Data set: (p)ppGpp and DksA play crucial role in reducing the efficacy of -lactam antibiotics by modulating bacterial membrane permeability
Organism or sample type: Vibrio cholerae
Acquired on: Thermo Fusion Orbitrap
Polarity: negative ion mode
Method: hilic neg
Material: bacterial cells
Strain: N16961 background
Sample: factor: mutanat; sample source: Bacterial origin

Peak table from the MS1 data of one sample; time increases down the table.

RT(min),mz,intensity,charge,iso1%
3.24,780.9319,5.7e3,-,-
3.27,416.9360,5.2e4,1,13
3.27,424.9676,3.3e4,1,15
3.27,254.0801,2.9e4,-,-
3.27,368.0251,1.8e4,-,-
3.27,492.8660,1.3e4,-,-
3.27,522.9446,1.3e4,-,-
3.27,687.0141,1.1e4,-,-
3.27,731.0045,9.8e3,-,-
3.27,870.8570,8.0e3,-,-
3.27,742.9758,7.6e3,-,-
3.27,740.9785,7.0e3,-,-
3.27,524.8478,5.1e3,-,-
3.27,514.9132,5.0e3,-,-
3.27,733.0020,5.0e3,-,-
3.27,528.8424,4.7e3,-,-
3.30,685.0169,3.8e4,-,-
3.30,490.8686,3.0e4,-,-
3.30,649.0404,2.5e4,-,-
3.30,720.9937,2.1e4,1,26
3.30,153.8685,1.7e4,-,-
3.30,160.0614,1.4e4,-,-
3.30,474.8945,9.8e3,-,-
3.30,500.8976,9.6e3,-,-
3.30,794.9080,8.5e3,-,-
3.30,760.9467,7.2e3,-,-
3.30,326.0357,7.1e3,-,-
3.30,441.9578,6.7e3,-,-
3.30,342.0031,6.6e3,-,-
3.30,524.9422,5.8e3,-,-
3.30,361.0090,5.7e3,-,-
3.30,379.9834,5.3e3,-,-
3.30,506.9705,5.2e3,-,-
3.30,169.8771,5.2e3,-,-
3.33,449.0121,3.5e4,-,-
3.33,197.8079,3.5e4,-,-
3.33,438.9832,2.2e4,-,-
3.33,434.9964,1.6e4,-,-
3.33,353.0332,1.4e4,-,-
3.33,155.8655,1.3e4,-,-
3.33,239.0665,1.3e4,-,-
3.33,705.0014,1.2e4,-,-
3.33,532.9736,1.0e4,-,-
3.33,649.0581,1.0e4,-,-
3.33,868.8588,7.5e3,-,-
3.33,508.9291,6.9e3,-,-
3.33,745.0203,6.9e3,-,-
3.33,436.9386,6.1e3,-,-
3.33,397.0800,5.6e3,-,-
3.33,451.0101,5.3e3,-,-
3.33,778.9344,5.1e3,-,-
3.36,683.0197,4.8e4,-,-
3.36,720.9754,2.6e4,1,25
3.36,199.8050,1.6e4,-,-
3.36,660.9895,1.0e4,-,-
3.36,512.9158,9.4e3,-,-
3.36,498.9003,8.7e3,-,-
3.36,798.9029,6.2e3,-,-
3.36,103.0399,5.9e3,-,-
3.36,546.9892,5.1e3,-,-
3.39,195.8108,2.7e4,-,-
3.39,357.2145,7.4e3,-,-
3.39,158.8466,7.2e3,-,-
3.39,117.0555,5.7e3,-,-
3.39,427.9150,5.7e3,-,-
3.42,274.0935,4.5e4,-,-
3.42,152.9957,3.5e4,-,-
3.42,440.9807,1.2e4,-,-
3.42,662.9867,8.1e3,-,-
3.45,684.0233,1.1e4,-,-
3.45,382.8864,6.6e3,-,-
3.45,423.0093,6.5e3,-,-
3.45,167.8775,5.5e3,-,-
3.48,222.0633,1.4e4,-,-
3.48,627.0098,5.1e3,-,-
3.48,102.0640,4.7e3,-,-
3.51,657.0720,2.0e4,-,-
3.51,587.0569,1.6e4,-,-
3.51,625.0128,1.0e4,-,-
3.51,552.0833,7.0e3,-,-
3.51,855.1380,6.5e3,-,-
3.54,188.0928,3.8e4,-,-
3.54,187.0976,2.5e4,-,-
3.54,267.0279,1.0e4,-,-
3.54,429.0901,4.9e3,-,-
3.54,641.0981,4.8e3,-,-
3.57,151.0453,4.7e4,-,-
3.57,267.1280,2.5e4,-,-
3.57,267.0226,1.7e4,-,-
3.57,915.1228,1.2e4,1,47
3.57,348.9978,9.7e3,-,-
3.57,306.0446,8.4e3,-,-
3.57,350.0801,6.2e3,-,-
3.57,953.0778,5.9e3,-,-
3.57,267.3302,5.6e3,-,-
3.57,655.1136,5.6e3,-,-
3.57,755.0485,5.3e3,-,-
3.57,144.0301,4.8e3,-,-
3.60,551.0801,3.8e4,-,-
3.60,557.1364,2.7e4,-,-
3.60,841.1911,2.5e4,1,39
3.60,781.2051,2.4e4,1,33
3.60,265.9156,1.7e4,-,-
3.60,671.0877,1.5e4,-,-
3.60,804.2386,1.4e4,-,-
3.60,879.1441,1.2e4,-,-
3.60,834.0695,1.1e4,-,-
3.60,760.1363,8.9e3,-,-
3.60,819.1612,8.7e3,-,-
3.60,532.0090,7.7e3,-,-
3.60,470.1087,7.6e3,-,-
3.60,724.1599,7.3e3,-,-
3.60,534.1706,6.1e3,-,-
3.60,282.0847,5.8e3,-,-
3.60,762.1151,5.4e3,-,-
3.60,231.0276,4.7e3,-,-
3.63,647.0430,5.5e4,1,26
3.63,456.0790,3.7e4,1,20
3.63,335.0611,3.3e4,1,23
3.63,418.1232,2.6e4,1,21
3.63,267.1196,1.0e4,-,-
3.63,491.0939,1.0e4,-,-
3.63,265.9201,9.0e3,-,-
3.63,268.2348,8.8e3,-,-
3.63,686.2040,8.4e3,-,-
3.63,352.0901,6.5e3,-,-
3.63,265.0585,5.5e3,-,-
3.63,698.9453,4.8e3,-,-
3.66,346.9998,9.3e3,-,-
3.66,450.0155,6.1e3,-,-
3.66,191.0210,6.0e3,-,-
3.66,266.8184,5.4e3,-,-
3.69,267.0199,2.2e4,-,-
3.69,230.0671,1.1e4,-,-
3.69,159.0661,9.6e3,-,-
3.69,302.1723,5.5e3,-,-
3.69,550.0145,5.0e3,-,-
3.69,134.0188,4.8e3,-,-
3.72,231.1351,5.3e4,-,-
3.72,565.9883,3.0e4,-,-
3.72,567.9855,1.8e4,-,-
3.72,492.0557,1.8e4,-,-
3.72,530.0117,1.6e4,-,-
3.72,528.0326,1.4e4,-,-
3.72,540.0404,7.6e3,-,-
3.72,196.0476,7.2e3,-,-
3.72,293.0032,5.0e3,-,-
3.72,408.9465,4.8e3,-,-
3.72,241.1811,4.7e3,-,-
3.75,603.9622,1.6e4,-,-
3.75,601.9649,1.2e4,-,-
3.75,530.0294,1.2e4,-,-
3.75,108.0215,7.2e3,-,-
3.75,108.0207,6.9e3,-,-
3.75,639.9210,6.3e3,-,-
3.78,232.0453,1.0e4,-,-
3.78,641.9182,9.8e3,-,-
3.78,562.8043,5.2e3,-,-
3.81,296.1002,2.5e4,-,-
3.81,307.9362,2.1e4,-,-
3.81,309.9336,8.5e3,-,-
3.81,171.0299,8.5e3,-,-
3.81,301.0918,6.1e3,-,-
3.81,381.8689,5.9e3,-,-
3.81,185.0819,5.1e3,-,-
3.83,234.0036,4.3e4,-,-
3.83,337.8785,2.0e4,-,-
3.83,360.9032,5.6e3,-,-
3.83,321.9517,5.3e3,-,-
3.83,144.0665,5.1e3,-,-
3.86,127.0011,5.7e4,-,-
3.86,335.8813,5.7e4,-,-
3.86,151.0389,3.1e4,-,-
3.86,317.9102,2.9e4,-,-
3.86,248.0192,2.5e4,-,-
3.86,208.0008,1.7e4,-,-
3.86,261.9486,1.7e4,-,-
3.86,137.9178,1.4e4,-,-
3.86,283.9306,1.1e4,-,-
3.86,562.8603,1.0e4,-,-
3.86,470.0252,9.2e3,-,-
3.86,340.0222,8.6e3,-,-
3.86,373.8372,8.3e3,-,-
3.86,545.9552,6.6e3,-,-
3.86,521.7026,6.6e3,-,-
3.86,107.0361,6.3e3,-,-
3.86,303.9334,5.9e3,-,-
3.86,327.0465,5.5e3,-,-
3.86,686.4768,5.3e3,-,-
3.86,209.9979,4.7e3,-,-
3.89,333.8841,5.1e4,-,-
3.89,297.9074,4.8e4,-,-
3.89,112.9854,2.4e4,-,-
3.89,259.9516,2.3e4,-,-
3.89,243.9776,1.5e4,-,-
3.89,208.0476,1.3e4,-,-
3.89,560.8634,1.2e4,-,-
3.89,218.0296,9.5e3,-,-
3.89,329.1527,9.2e3,-,-
3.89,211.0014,9.1e3,-,-
